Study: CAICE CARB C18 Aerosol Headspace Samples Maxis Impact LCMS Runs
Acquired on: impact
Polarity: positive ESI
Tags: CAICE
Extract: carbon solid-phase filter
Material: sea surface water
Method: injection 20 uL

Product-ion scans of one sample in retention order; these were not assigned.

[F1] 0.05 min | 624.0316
622.0285=1.000
540.0047=0.105
477.9894=0.038
558.0145=0.035
475.9920=0.028
393.9701=0.025
624.0322=0.024
455.9902=0.022

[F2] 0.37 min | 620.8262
540.0031=1.000
477.9867=0.349
475.9957=0.266
558.0139=0.227
455.9891=0.226
393.9714=0.221
415.9731=0.184
413.9781=0.123
125.9939=0.113
541.0096=0.107
351.9579=0.096
353.9593=0.094
373.9642=0.083
227.9338=0.077

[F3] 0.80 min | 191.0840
173.0698=1.000
131.0601=0.704
145.0765=0.429
132.0628=0.170
92.0540=0.135
174.0736=0.124
145.1059=0.107
108.0786=0.102
93.8852=0.100
175.0978=0.100
117.0541=0.098
162.1048=0.098
189.1069=0.096
119.0604=0.094

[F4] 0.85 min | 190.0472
190.0463=1.000
147.0042=0.543
145.0802=0.163
131.0594=0.158
148.9972=0.136
142.9509=0.133
147.0889=0.119
114.9423=0.116
132.0588=0.111
146.0753=0.105
88.0200=0.097
173.0697=0.097
188.1501=0.089
134.0889=0.080

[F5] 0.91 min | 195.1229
131.0608=1.000
104.0480=0.185
132.0636=0.143
71.9534=0.065
129.0439=0.056
105.0566=0.052
123.0719=0.051
108.0827=0.050
130.9393=0.050
138.1280=0.048
131.0374=0.042
147.0576=0.040
110.0953=0.039
90.0314=0.038

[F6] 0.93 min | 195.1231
131.0608=1.000
132.0661=0.138
104.0471=0.102
105.0508=0.045
161.0711=0.045
98.9766=0.041
193.0984=0.035
91.0343=0.034
131.1027=0.033
150.9681=0.030
133.0571=0.029
130.8983=0.028
132.9494=0.028
77.0367=0.026

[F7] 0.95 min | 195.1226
131.0612=1.000
150.0923=0.161
155.9787=0.159
132.0655=0.146
104.0491=0.141
131.8876=0.125
109.9910=0.107
133.0594=0.105
128.0564=0.102
99.9594=0.090
123.0829=0.087
177.0663=0.087
64.0267=0.077
145.0773=0.072

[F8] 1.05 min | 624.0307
622.0284=1.000
540.0046=0.153
477.9872=0.057
558.0138=0.051
393.9722=0.041
475.9933=0.034
624.0338=0.029
415.9717=0.029
455.9889=0.028
541.0068=0.028
331.9538=0.027

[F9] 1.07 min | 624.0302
622.0281=1.000
540.0051=0.133
477.9898=0.067
558.0140=0.053
393.9718=0.045
413.9785=0.039
475.9906=0.038
455.9892=0.032
624.0299=0.030
541.0116=0.029
415.9734=0.024
331.9565=0.022

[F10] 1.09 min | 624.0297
622.0277=1.000
540.0066=0.121
477.9880=0.046
393.9717=0.044
413.9763=0.039
558.0150=0.038
475.9935=0.033
351.9585=0.026
624.0271=0.023

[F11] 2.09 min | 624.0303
622.0288=1.000
540.0054=0.100
477.9880=0.047
558.0157=0.036
475.9933=0.035
393.9696=0.030
624.0320=0.022

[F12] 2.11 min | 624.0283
622.0295=1.000
540.0062=0.130
477.9901=0.057
558.0151=0.044
393.9705=0.038
475.9945=0.029
413.9774=0.026
624.0349=0.024

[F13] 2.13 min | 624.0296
622.0294=1.000
540.0051=0.140
477.9890=0.058
558.0140=0.051
475.9938=0.034
624.0327=0.029
455.9873=0.028
393.9684=0.022

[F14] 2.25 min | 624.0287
622.0287=1.000
540.0050=0.151
477.9892=0.068
558.0156=0.046
475.9941=0.036
393.9712=0.035
455.9874=0.031
415.9731=0.026
624.0356=0.024
413.9738=0.020

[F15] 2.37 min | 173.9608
159.0961=1.000
160.0960=0.853
119.0577=0.661
145.0772=0.661
98.9718=0.633
97.0582=0.431
146.0754=0.339
110.0098=0.321
161.1039=0.303
144.0039=0.275
161.0459=0.193

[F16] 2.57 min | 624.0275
622.0292=1.000
540.0067=0.132
477.9891=0.050
558.0153=0.041
475.9945=0.035
393.9687=0.031
415.9712=0.025
413.9774=0.024
624.0331=0.023
455.9882=0.022

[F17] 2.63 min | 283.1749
237.1021=1.000
238.1047=0.271
210.1071=0.201
209.1060=0.150
237.1578=0.108
216.9704=0.106
268.1408=0.093
227.1663=0.085
224.1225=0.082
201.1511=0.080
139.8747=0.074
178.1291=0.072
195.0888=0.072
215.1057=0.070

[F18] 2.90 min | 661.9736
622.0262=1.000
455.9888=0.155
622.1210=0.139
558.0024=0.117
626.7863=0.112
274.9727=0.097
337.7952=0.086
468.9973=0.086
282.9132=0.083
498.9552=0.083
539.7227=0.083
559.0128=0.083
278.9869=0.079
540.0473=0.079

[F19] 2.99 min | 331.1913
199.1261=1.000
331.1938=0.544
132.0678=0.353
200.1266=0.237
131.0596=0.198
133.0755=0.182
184.1043=0.164
172.0999=0.152
265.1471=0.145
236.1053=0.127
157.0760=0.106
159.0912=0.106
186.1041=0.102
240.0702=0.101

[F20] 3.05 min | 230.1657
230.1673=1.000
187.1072=0.285
174.1080=0.272
214.1366=0.208
175.1090=0.150
186.1235=0.148
161.0989=0.145
200.1206=0.111
173.1055=0.108
172.0955=0.098
174.0260=0.095
145.0726=0.089
102.0600=0.081
185.0665=0.081

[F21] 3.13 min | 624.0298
622.0283=1.000
540.0056=0.159
475.9954=0.037
558.0154=0.035
477.9891=0.035
624.0280=0.034
455.9843=0.029
393.9721=0.028

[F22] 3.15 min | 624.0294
622.0287=1.000
540.0075=0.142
477.9906=0.063
558.0143=0.056
393.9710=0.037
624.0289=0.033
475.9938=0.029
455.9867=0.029
331.9521=0.022
413.9779=0.022

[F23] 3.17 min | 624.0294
622.0288=1.000
540.0052=0.144
558.0157=0.047
477.9883=0.046
393.9684=0.026
475.9935=0.026
455.9889=0.023
624.0322=0.022
415.9735=0.020

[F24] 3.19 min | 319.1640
191.1210=1.000
173.1097=0.512
299.1816=0.177
319.1622=0.177
317.1876=0.171
132.0657=0.144
219.1048=0.122
223.1024=0.122
243.1856=0.117
303.1189=0.115
111.0300=0.113
120.0594=0.111
197.0209=0.111
269.1705=0.111

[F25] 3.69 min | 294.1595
223.1237=1.000
294.1617=0.576
224.1286=0.290
106.0656=0.277
208.0927=0.174
145.0798=0.126
131.0622=0.122
196.1104=0.102
250.1030=0.087
257.1426=0.084
98.9975=0.083
107.0696=0.080
233.1119=0.078
95.0818=0.076

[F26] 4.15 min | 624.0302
622.0295=1.000
540.0033=0.103
558.0146=0.048
477.9912=0.038
624.0355=0.027
393.9713=0.023
475.9954=0.022

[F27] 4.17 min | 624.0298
622.0290=1.000
540.0054=0.114
477.9895=0.044
393.9721=0.032
455.9877=0.029
475.9953=0.028
558.0179=0.027
624.0340=0.024
541.0087=0.021

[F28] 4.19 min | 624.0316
622.0286=1.000
540.0051=0.127
477.9908=0.066
558.0140=0.044
393.9727=0.027
455.9904=0.025
541.0103=0.023
624.0366=0.023

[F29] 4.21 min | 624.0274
622.0284=1.000
540.0048=0.126
477.9888=0.053
558.0148=0.050
475.9935=0.037
455.9855=0.027
624.0292=0.026
393.9713=0.025

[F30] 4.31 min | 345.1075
178.1240=1.000
133.0656=0.326
135.0814=0.156
179.1268=0.151
105.0686=0.150
237.1012=0.108
238.1047=0.051
134.0730=0.044
151.0746=0.044
107.0906=0.032
176.1031=0.032
93.9912=0.029
173.1090=0.029
210.0883=0.029
